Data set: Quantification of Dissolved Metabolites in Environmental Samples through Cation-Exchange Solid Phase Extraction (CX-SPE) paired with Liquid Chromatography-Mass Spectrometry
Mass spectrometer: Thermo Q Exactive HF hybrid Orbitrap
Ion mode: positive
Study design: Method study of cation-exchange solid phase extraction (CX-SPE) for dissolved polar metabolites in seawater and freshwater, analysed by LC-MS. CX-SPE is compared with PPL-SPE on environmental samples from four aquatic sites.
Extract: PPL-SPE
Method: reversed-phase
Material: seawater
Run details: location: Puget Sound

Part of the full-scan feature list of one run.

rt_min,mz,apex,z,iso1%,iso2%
0.69,397.760,7.3e5,-,-,-
0.69,401.754,6.8e5,-,-,-
0.69,157.170,6.5e5,-,-,-
0.69,460.783,6.3e5,-,-,-
0.69,252.841,5.7e5,-,-,-
0.69,144.063,5.6e5,-,-,-
0.69,185.115,5.0e5,-,-,-
0.70,243.942,3.2e6,-,-,-
0.70,233.913,2.7e6,-,-,-
0.70,185.042,2.7e6,1,7,-
0.70,196.961,2.6e6,-,-,-
0.70,291.872,2.2e6,-,-,-
0.70,293.869,1.3e6,-,-,-
0.70,168.966,1.3e6,-,-,-
0.70,351.827,1.2e6,-,-,-
0.70,175.954,1.2e6,-,-,-
0.70,349.830,1.2e6,-,-,-
0.70,318.891,1.0e6,-,-,-
0.70,409.786,1.0e6,-,-,-
0.70,376.849,9.0e5,-,-,-
0.70,157.047,8.0e5,-,-,-
0.70,343.796,6.6e5,-,-,-
0.70,436.805,5.9e5,-,-,-
0.70,129.052,5.6e5,-,-,-
0.70,378.846,5.5e5,-,-,-
0.70,107.967,1.3e7,-,-,-
0.70,281.843,3.0e6,-,-,-
0.70,165.926,2.9e6,-,-,-
0.70,283.840,2.7e6,-,-,-
0.70,223.884,2.6e6,-,-,-
0.70,225.881,1.8e6,-,-,-
0.70,122.081,1.8e6,-,-,-
0.70,341.799,1.5e6,-,-,-
0.70,426.776,1.4e6,-,-,-
0.70,424.779,1.0e6,-,-,-
0.70,339.801,9.9e5,-,-,-
0.70,167.923,8.9e5,-,-,-
0.70,285.837,8.2e5,-,-,-
0.70,260.932,7.6e5,-,-,-
0.70,484.735,7.4e5,-,-,-
0.70,123.941,6.7e5,-,-,-
0.70,327.790,5.5e5,-,-,-
0.70,482.738,5.0e5,-,-,-
0.71,377.146,5.0e6,-,-,-
0.71,250.903,3.5e6,-,-,-
0.71,308.862,3.5e6,-,-,-
0.71,310.859,2.2e6,-,-,-
0.71,335.881,2.1e6,-,-,-
0.71,192.945,2.0e6,-,-,-
0.71,366.821,1.8e6,-,-,-
0.71,393.840,1.8e6,-,-,-
0.71,368.818,1.8e6,-,-,-
0.71,277.922,1.4e6,-,-,-
0.71,395.837,1.2e6,-,-,-
0.71,252.900,1.1e6,-,-,-
0.71,451.798,1.0e6,-,-,-
0.71,453.795,9.7e5,-,-,-
0.71,435.105,9.4e5,-,-,-
0.71,420.858,8.5e5,-,-,-
0.71,511.754,7.5e5,-,-,-
0.71,478.817,7.4e5,-,-,-
0.71,337.878,7.4e5,-,-,-
0.71,462.124,6.6e5,-,-,-
0.71,428.773,6.3e5,-,-,-
0.71,376.143,6.2e5,-,-,-
0.71,370.815,5.4e5,-,-,-
0.71,509.757,5.2e5,-,-,-
0.71,93.022,2.3e7,1,2,37
0.71,164.921,2.3e6,-,-,-
0.71,362.900,6.7e5,-,-,-
0.71,249.898,5.1e5,-,-,-
0.72,126.983,6.8e5,-,-,-
0.73,269.125,2.2e6,1,8,4
0.73,142.939,8.0e5,-,-,-
0.73,168.026,7.9e5,1,15,18
0.73,135.066,6.6e5,-,-,-
0.73,372.191,5.7e5,-,-,-
0.73,212.074,2.2e6,1,12,-
0.73,160.987,6.6e5,-,-,-
0.74,102.092,2.3e6,1,5,-
0.74,184.003,1.3e6,-,-,-
0.75,199.030,3.0e6,1,6,-
0.75,126.137,6.0e5,-,-,-
0.77,181.012,1.8e8,1,0,-
0.77,182.015,5.7e6,1,12,-
0.77,180.008,2.9e6,-,-,-
0.78,176.014,4.9e6,1,5,-
0.78,154.990,1.8e6,-,-,-
0.78,169.072,7.7e5,-,-,-
0.78,143.040,2.8e7,1,4,-
0.78,120.024,2.7e7,1,2,5
0.78,158.003,2.3e7,1,4,-
0.78,130.008,1.3e7,1,3,1
0.78,148.019,7.6e6,1,3,1
0.78,102.014,6.9e6,1,2,2
0.78,171.035,3.0e6,-,-,-
0.78,102.034,2.8e6,-,-,-
0.78,113.964,2.7e6,1,3,5
0.78,202.994,2.1e6,-,-,-
0.78,118.123,1.2e6,1,10,-
